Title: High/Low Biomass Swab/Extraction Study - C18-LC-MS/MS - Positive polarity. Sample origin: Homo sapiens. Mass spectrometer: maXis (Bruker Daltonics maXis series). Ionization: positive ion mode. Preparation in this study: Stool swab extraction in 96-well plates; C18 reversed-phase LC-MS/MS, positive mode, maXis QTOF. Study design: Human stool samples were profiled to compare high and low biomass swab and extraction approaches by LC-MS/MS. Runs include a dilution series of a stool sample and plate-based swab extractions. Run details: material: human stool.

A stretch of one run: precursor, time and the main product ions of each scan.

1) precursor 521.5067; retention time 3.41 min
mass/charge	rel. int.
172.100	283
203.024	246
263.897	260
267.026	256
331.199	288
416.851	293
498.495	999
498.669	270
498.992	274
500.882	381
507.493	390
507.534	307
509.996	539
511.465	321

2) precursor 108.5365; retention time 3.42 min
mass/charge	rel. int.
77.998	570
81.959	526
86.009	184
87.004	526
88.023	377
97.028	999
97.994	359
98.018	412
106.035	482

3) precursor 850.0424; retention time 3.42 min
mass/charge	rel. int.
279.986	301
336.408	252
337.941	301
391.936	248
413.871	234
517.807	266
568.555	257
663.219	239
713.729	230
734.961	234
775.017	266
807.995	999
808.187	225
850.031	787

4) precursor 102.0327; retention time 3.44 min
mass/charge	rel. int.
76.025	112
79.018	644
84.960	139
88.024	999
88.046	45
90.023	211
91.030	169
97.028	295

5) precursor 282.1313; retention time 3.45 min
mass/charge	rel. int.
101.057	999
163.163	486
186.109	451
186.991	398
194.912	469
200.128	548
204.893	575
207.056	486
221.066	486
239.992	681
241.108	486
243.234	566
267.130	469
282.128	840

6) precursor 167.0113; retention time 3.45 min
mass/charge	rel. int.
84.960	999
105.030	232
120.982	182
124.094	383
125.985	787
138.051	298
143.997	424
144.966	267
145.004	187
145.024	187
146.045	247
149.961	222
150.066	333
162.002	303

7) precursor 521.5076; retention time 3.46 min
mass/charge	rel. int.
95.012	497
229.919	473
238.955	378
285.022	349
286.918	355
311.222	378
415.178	390
440.086	349
453.467	343
498.492	875
498.989	721
502.383	367
507.494	999
507.556	402

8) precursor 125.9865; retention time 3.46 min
mass/charge	rel. int.
84.960	999
85.044	77
102.031	461
102.989	370
108.045	293
111.033	370
115.970	454
117.028	112
125.984	461

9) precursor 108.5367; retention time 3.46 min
mass/charge	rel. int.
77.039	719
87.003	999
96.009	906
97.028	813
98.095	493
99.058	293
106.035	826

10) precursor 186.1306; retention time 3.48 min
mass/charge	rel. int.
84.957	266
107.051	309
127.091	861
131.084	333
141.966	323
143.994	657
145.014	285
145.105	352
150.003	304
151.113	380
158.018	352
163.113	999
164.118	433
186.130	761

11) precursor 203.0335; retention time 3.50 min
mass/charge	rel. int.
101.025	354
130.087	370
132.099	496
139.962	551
139.983	346
142.977	456
143.998	983
149.045	401
161.982	385
162.009	999
171.027	417
175.026	440
185.117	543
191.089	378

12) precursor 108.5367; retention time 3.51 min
mass/charge	rel. int.
87.004	438
88.021	394
96.009	452
97.029	999
100.030	467
105.008	153

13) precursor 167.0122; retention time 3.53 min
mass/charge	rel. int.
83.021	282
84.959	999
105.034	402
109.027	326
124.094	288
125.032	337
125.987	890
126.039	418
139.053	299
143.996	706
144.966	331
146.022	282
148.105	434
155.034	282

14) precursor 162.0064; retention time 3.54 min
mass/charge	rel. int.
84.959	329
114.987	479
117.056	308
133.038	452
137.056	397
138.984	472
139.001	390
139.981	581
140.058	390
143.997	999
150.068	424
151.071	329
160.077	349
162.004	315

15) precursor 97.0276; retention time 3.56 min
mass/charge	rel. int.
78.984	819
87.008	999
94.059	82

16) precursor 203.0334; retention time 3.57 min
mass/charge	rel. int.
79.051	435
116.000	381
135.052	374
139.985	534
142.972	442
143.995	999
160.999	519
162.009	801
163.008	420
178.969	397
179.007	473
184.064	534
186.117	359
198.136	427

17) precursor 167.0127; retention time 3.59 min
mass/charge	rel. int.
84.959	866
91.052	192
101.061	266
105.032	197
115.951	192
117.037	252
125.081	197
125.987	999
137.990	362
143.999	225
145.016	234
151.104	325
152.075	261
164.997	312

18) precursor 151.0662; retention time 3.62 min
mass/charge	rel. int.
81.074	378
88.014	603
90.078	414
99.066	459
108.068	558
110.010	999
115.039	567
118.024	351
122.023	324
124.085	342
132.000	333
135.059	324
136.969	324
149.018	558

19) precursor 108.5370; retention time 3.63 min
mass/charge	rel. int.
78.000	856
89.009	464
89.022	131
97.024	785
97.991	999
105.028	738

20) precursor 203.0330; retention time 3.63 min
mass/charge	rel. int.
84.958	999
97.992	421
101.053	396
115.043	471
124.085	454
143.997	793
144.022	429
144.990	405
145.024	347
159.007	355
162.007	842
178.977	471
180.029	371
185.126	446

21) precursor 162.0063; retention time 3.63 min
mass/charge	rel. int.
98.971	674
119.956	755
125.990	569
137.988	755
138.040	779
139.053	709
141.015	627
144.003	604
146.998	593
149.059	743
150.068	651
151.069	999
160.039	651
160.082	871

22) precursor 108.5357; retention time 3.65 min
mass/charge	rel. int.
79.018	479
87.002	446
89.009	391
97.029	878
106.033	999

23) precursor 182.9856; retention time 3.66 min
mass/charge	rel. int.
93.993	414
97.971	999
113.963	333
115.979	423
125.057	468
131.974	558
140.956	432
140.987	513
141.960	387
154.992	549
155.118	360
159.970	441
177.955	315
178.993	828

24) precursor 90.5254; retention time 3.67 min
mass/charge	rel. int.
79.016	725
80.237	112
81.522	376
87.504	293
88.023	999
88.528	279
88.545	46
90.526	637

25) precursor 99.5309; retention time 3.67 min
mass/charge	rel. int.
79.020	348
80.020	459
87.958	111
88.025	400
90.950	459
97.031	999
97.120	274

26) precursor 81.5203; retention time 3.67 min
mass/charge	rel. int.
79.018	999
79.285	137
79.767	154

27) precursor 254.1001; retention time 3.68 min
mass/charge	rel. int.
87.041	304
116.002	212
129.012	217
151.098	319
172.096	671
207.059	285
209.063	265
209.164	275
214.014	217
219.131	256
231.055	265
237.145	280
239.150	246
254.101	999

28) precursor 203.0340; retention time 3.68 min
mass/charge	rel. int.
101.952	362
127.111	483
130.085	419
143.996	910
144.070	370
144.096	403
158.054	370
160.961	387
160.990	354
161.022	362
162.006	999
177.004	435
180.015	411
197.007	395

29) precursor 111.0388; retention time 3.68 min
mass/charge	rel. int.
79.019	580
87.006	598
88.022	598
88.109	154
89.024	512
91.028	546
96.007	615
97.009	290
97.026	999
97.988	171
99.013	623
99.137	196

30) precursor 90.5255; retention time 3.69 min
mass/charge	rel. int.
79.017	626
88.022	999
88.964	60

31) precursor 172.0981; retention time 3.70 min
mass/charge	rel. int.
87.052	844
97.007	723
99.084	792
104.008	586
109.961	827
129.998	810
132.003	482
137.097	723
145.019	999
150.015	689
154.038	758
165.104	964
167.967	913
172.101	844

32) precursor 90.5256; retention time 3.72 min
mass/charge	rel. int.
79.017	687
79.941	144
88.023	999
88.091	120
88.865	86

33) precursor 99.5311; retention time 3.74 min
mass/charge	rel. int.
81.957	197
82.074	300
88.007	280
88.025	551
88.072	108
96.007	354
97.026	999

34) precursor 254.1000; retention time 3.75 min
mass/charge	rel. int.
87.041	277
105.069	316
171.985	412
172.095	615
192.998	299
209.840	418
213.011	333
221.072	395
233.118	316
233.158	305
237.231	316
239.149	485
243.156	350
254.102	999

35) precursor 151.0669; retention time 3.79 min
mass/charge	rel. int.
106.068	575
107.039	192
110.069	656
116.968	585
118.089	202
119.043	686
124.098	484
128.023	404
129.023	373
131.955	565
137.058	797
140.056	656
146.029	999
148.887	121

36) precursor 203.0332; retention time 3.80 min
mass/charge	rel. int.
84.963	825
97.986	739
126.842	680
130.086	869
139.112	709
144.108	999
148.095	724
158.019	912
162.010	825
178.983	811
179.999	767
180.027	883
184.134	652
187.149	825

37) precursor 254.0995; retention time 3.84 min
mass/charge	rel. int.
123.122	272
130.069	304
133.084	345
141.060	204
142.094	236
153.971	191
157.833	218
159.015	195
172.097	659
195.093	218
209.095	200
232.044	232
239.145	195
254.100	999

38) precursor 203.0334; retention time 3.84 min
mass/charge	rel. int.
81.071	725
97.990	610
123.062	620
143.995	841
144.101	473
160.918	579
162.006	999
162.952	547
178.077	673
180.024	946
180.059	515
184.064	631
189.044	579
200.101	810

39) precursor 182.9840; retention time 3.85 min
mass/charge	rel. int.
97.970	387
100.046	496
112.992	455
114.947	415
119.087	421
139.926	442
141.958	999
142.974	482
151.064	836
155.108	421
159.968	768
163.117	455
177.975	408
178.998	415

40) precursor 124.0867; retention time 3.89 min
mass/charge	rel. int.
79.053	259
90.017	330
91.029	654
91.045	172
91.122	107
92.026	304
97.028	233
99.029	411
100.092	304
101.019	314
105.935	198
109.037	482
121.026	223
124.088	999

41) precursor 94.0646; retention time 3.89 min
mass/charge	rel. int.
80.533	432
82.537	999
83.035	439
83.540	269
85.494	177
91.539	517
92.041	453

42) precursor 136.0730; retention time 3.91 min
mass/charge	rel. int.
89.058	226
94.063	331
111.992	221
117.929	308
119.082	290
126.035	244
133.058	285
136.075	999

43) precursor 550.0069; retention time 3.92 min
mass/charge	rel. int.
166.087	393
211.064	406
249.899	374
275.936	425
294.171	490
318.926	406
331.224	445
342.150	400
417.088	425
463.000	400
518.989	406
519.505	380
526.993	999
545.958	451

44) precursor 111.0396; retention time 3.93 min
mass/charge	rel. int.
79.016	329
82.011	270
88.023	999
89.022	434
97.027	388
98.040	414
100.016	500
101.952	375
109.033	388

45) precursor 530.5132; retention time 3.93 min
mass/charge	rel. int.
229.920	999
277.964	611
284.036	659
325.884	601
330.179	553
433.940	689
448.948	805
452.083	572
484.471	718
501.933	562
511.519	592
518.991	863
519.016	582
520.018	630

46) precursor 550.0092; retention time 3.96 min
mass/charge	rel. int.
115.962	879
256.002	889
337.097	919
337.846	569
395.486	549
496.775	669
509.997	619
519.005	919
525.990	559
526.988	649
527.474	999
527.997	669
531.015	699
531.491	709

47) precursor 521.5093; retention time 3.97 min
mass/charge	rel. int.
224.011	307
249.946	307
302.031	359
303.890	291
326.900	333
332.905	281
347.922	265
394.076	333
420.963	359
422.977	291
490.498	349
498.499	999
499.495	572
511.016	317

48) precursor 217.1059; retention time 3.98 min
mass/charge	rel. int.
83.995	444
105.033	412
106.039	777
125.988	468
131.971	452
133.961	420
150.013	404
152.116	579
158.034	404
172.097	484
184.102	626
188.067	412
202.031	491
217.106	999

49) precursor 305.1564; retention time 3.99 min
mass/charge	rel. int.
157.025	343
178.945	308
181.050	290
189.939	308
201.077	314
227.207	290
243.066	383
252.186	360
262.104	337
263.096	401
265.952	366
282.965	337
283.079	267
305.158	999

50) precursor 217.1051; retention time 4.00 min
mass/charge	rel. int.
123.077	171
130.986	246
133.964	158
156.073	208
158.079	266
159.010	229
160.992	229
167.039	304
176.108	196
178.999	204
183.100	187
195.050	270
197.069	175
217.104	999

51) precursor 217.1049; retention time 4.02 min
mass/charge	rel. int.
109.106	105
125.981	93
129.980	114
136.010	97
143.998	100
158.079	100
159.969	100
174.970	93
177.001	109
189.044	95
195.047	114
207.059	105
209.103	109
217.103	999

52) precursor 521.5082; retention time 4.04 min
mass/charge	rel. int.
199.856	676
297.930	552
337.864	552
344.995	542
395.468	999
402.112	542
442.485	571
451.137	695
451.492	771
489.433	647
498.492	657
498.731	609
507.487	885
509.992	657

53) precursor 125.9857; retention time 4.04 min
mass/charge	rel. int.
84.961	999
99.092	433
108.049	692

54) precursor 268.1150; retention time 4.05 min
mass/charge	rel. int.
95.082	618
101.059	552
107.043	644
133.097	684
163.021	605
180.948	605
186.006	789
194.998	644
206.093	670
229.234	789
234.087	999
247.088	578
249.070	618
268.116	881

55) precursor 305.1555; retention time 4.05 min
mass/charge	rel. int.
119.000	472
143.996	555
178.953	500
186.999	611
204.955	564
209.880	407
213.091	712
214.989	407
223.048	490
228.963	481
229.059	509
238.086	453
269.207	407
305.154	999

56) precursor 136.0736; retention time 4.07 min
mass/charge	rel. int.
88.027	118
110.063	326
116.043	303
125.039	275
125.055	320
133.047	225
133.070	455
136.073	999

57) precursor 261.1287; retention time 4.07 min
mass/charge	rel. int.
83.024	273
84.958	164
101.063	179
125.039	176
143.996	158
183.143	182
184.966	170
189.134	185
199.103	188
219.195	164
220.076	176
225.194	161
257.068	152
261.129	999

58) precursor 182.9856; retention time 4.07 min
mass/charge	rel. int.
97.966	570
101.948	420
118.939	439
125.061	616
125.981	523
138.044	532
141.958	439
141.977	448
143.958	439
143.996	775
151.066	523
159.969	999
160.072	579
165.093	486

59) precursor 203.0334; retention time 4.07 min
mass/charge	rel. int.
101.946	454
105.036	474
123.040	616
143.996	646
144.067	464
155.978	626
161.012	444
162.006	999
163.005	636
167.008	767
174.111	575
180.017	494
198.047	585
201.083	636

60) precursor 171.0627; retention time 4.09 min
mass/charge	rel. int.
83.046	658
95.049	999
101.984	721
107.964	341
112.037	670
124.114	101
125.988	683
130.010	531
133.065	278
149.074	569
160.077	670
171.065	708

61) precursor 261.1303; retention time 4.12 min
mass/charge	rel. int.
84.963	224
101.952	176
143.997	403
160.981	159
186.114	173
203.029	186
217.049	156
221.042	210
224.937	244
237.066	196
240.060	224
245.926	156
257.014	180
261.128	999

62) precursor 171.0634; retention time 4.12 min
mass/charge	rel. int.
92.959	231
113.962	312
125.990	319
129.080	425
130.008	237
131.999	262
134.830	31
138.026	256
140.056	393
147.945	400
148.008	62
152.954	144
156.968	375
171.067	999

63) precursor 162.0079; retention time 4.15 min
mass/charge	rel. int.
97.990	556
101.031	647
105.037	806
117.976	522
137.060	749
137.967	704
140.996	670
142.077	591
143.994	681
147.042	999
148.996	760
151.064	602
155.986	636
160.073	749

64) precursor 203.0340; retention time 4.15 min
mass/charge	rel. int.
84.961	619
95.060	477
98.985	548
116.000	504
142.970	610
144.001	893
144.111	592
156.102	486
162.010	999
163.011	601
180.067	424
181.950	539
187.119	504
197.003	416

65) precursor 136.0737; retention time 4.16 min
mass/charge	rel. int.
78.988	196
107.049	158
109.081	193
109.104	165
113.037	221
115.043	210
116.968	193
133.058	109
136.073	999

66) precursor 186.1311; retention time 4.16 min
mass/charge	rel. int.
84.958	277
128.095	261
130.089	261
142.125	312
144.001	333
145.101	599
146.027	353
147.006	277
148.987	287
158.882	277
162.011	353
163.115	999
168.024	282
186.130	738

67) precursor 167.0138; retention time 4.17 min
mass/charge	rel. int.
84.959	999
102.973	370
121.026	354
124.085	516
125.985	838
127.091	427
134.045	620
137.977	427
143.996	483
144.976	379
150.073	354
151.096	379
155.051	443
163.024	362

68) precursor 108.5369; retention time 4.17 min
mass/charge	rel. int.
77.996	830
78.089	169
97.030	999
98.020	900
100.044	239

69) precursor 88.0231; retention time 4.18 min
mass/charge	rel. int.
78.000	999
79.018	740

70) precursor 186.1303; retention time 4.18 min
mass/charge	rel. int.
113.028	343
127.096	590
145.106	873
145.933	319
155.949	343
159.040	397
162.008	999
162.030	523
163.016	403
163.114	734
167.159	295
172.097	385
181.124	559
186.130	831

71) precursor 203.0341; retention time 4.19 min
mass/charge	rel. int.
84.958	645
98.000	527
101.061	454
101.950	472
143.079	509
143.995	999
144.104	527
162.007	844
165.094	545
179.009	672
179.113	545
180.020	799
181.010	518
181.996	472

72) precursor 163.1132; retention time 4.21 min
mass/charge	rel. int.
105.035	408
107.048	634
111.092	384
121.970	262
123.049	329
124.990	426
130.996	299
139.984	244
140.029	311
142.046	268
143.995	286
145.100	408
151.069	360
163.112	999

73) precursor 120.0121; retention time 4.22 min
mass/charge	rel. int.
84.960	576
88.025	618
97.027	500
97.991	999
103.039	449
108.963	406
120.013	677

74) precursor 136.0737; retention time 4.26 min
mass/charge	rel. int.
106.891	91
136.073	999

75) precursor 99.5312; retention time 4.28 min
mass/charge	rel. int.
77.998	763
80.438	45
87.500	472
88.020	863
88.217	164
88.518	563
91.411	345
97.028	999

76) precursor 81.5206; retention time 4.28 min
mass/charge	rel. int.
79.016	999

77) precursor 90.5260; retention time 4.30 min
mass/charge	rel. int.
79.018	344
79.064	127
80.036	412
88.022	999

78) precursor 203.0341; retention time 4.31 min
mass/charge	rel. int.
128.983	495
140.996	408
142.955	408
143.995	912
144.017	504
144.127	400
144.995	999
160.990	417
163.009	452
170.105	408
178.988	712
179.982	417
180.104	617
182.004	634

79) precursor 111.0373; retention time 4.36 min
mass/charge	rel. int.
87.002	453
88.024	899
89.026	453
90.008	460
91.026	352
97.030	331
98.030	460
99.013	999
99.028	474
100.959	359
105.014	446
107.010	331
111.039	446

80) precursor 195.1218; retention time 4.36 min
mass/charge	rel. int.
110.034	530
131.109	416
134.943	460
136.072	999
136.967	672
140.899	292
148.056	601
149.957	274
152.190	283
162.000	336
163.031	442
169.947	575
170.967	300
190.809	292

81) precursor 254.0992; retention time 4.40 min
mass/charge	rel. int.
87.041	247
97.103	296
105.030	252
106.037	296
131.068	340
172.016	324
172.099	862
174.104	285
210.145	307
229.011	274
237.105	274
237.130	274
239.146	543
254.101	999

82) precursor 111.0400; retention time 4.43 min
mass/charge	rel. int.
78.998	372
90.006	307
95.028	372
97.026	999
99.011	340
100.034	424

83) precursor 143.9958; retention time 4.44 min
mass/charge	rel. int.
80.992	371
82.083	106
83.014	416
84.957	999
98.977	380
104.006	424
121.965	362
122.019	548
122.043	106
131.962	460
131.987	212

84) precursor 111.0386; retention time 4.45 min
mass/charge	rel. int.
88.001	659
88.023	553
96.017	999
97.027	712

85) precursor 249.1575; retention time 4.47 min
mass/charge	rel. int.
81.884	313
87.043	288
129.116	161
136.072	999
158.935	728
175.081	457
187.106	347
207.067	330
208.919	195
209.109	339
218.875	491
224.940	305
229.999	220
231.077	322

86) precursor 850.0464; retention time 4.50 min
mass/charge	rel. int.
219.128	397
241.142	465
330.855	438
342.165	383
432.958	390
457.791	486
525.317	561
561.932	370
563.961	376
663.992	417
683.681	370
807.997	999
809.011	643
850.051	431

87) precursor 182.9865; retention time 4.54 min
mass/charge	rel. int.
97.967	410
98.973	474
101.950	280
113.983	280
123.040	323
141.959	999
142.960	467
150.010	446
159.972	733
160.971	431
160.989	417
164.091	331
167.108	280
177.976	266

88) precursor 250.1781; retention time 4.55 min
mass/charge	rel. int.
100.080	552
105.033	999
137.074	564
139.109	681
149.944	623
151.149	588
156.055	764
166.117	611
166.938	517
172.045	787
183.065	635
185.968	529
209.034	505
225.063	529

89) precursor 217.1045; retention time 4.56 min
mass/charge	rel. int.
130.984	108
131.974	130
151.983	145
157.060	89
158.080	77
158.975	53
176.071	85
177.078	102
193.004	79
194.088	102
200.140	119
217.105	999

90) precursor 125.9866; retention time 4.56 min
mass/charge	rel. int.
84.959	999
97.986	440
99.048	599
102.972	500
103.017	599
109.029	400
124.050	400

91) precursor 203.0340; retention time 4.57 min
mass/charge	rel. int.
84.958	986
97.993	721
101.948	999
124.972	657
137.969	708
143.993	822
144.993	847
159.082	594
162.007	810
163.004	670
180.972	556
185.188	544
187.108	721
200.948	582
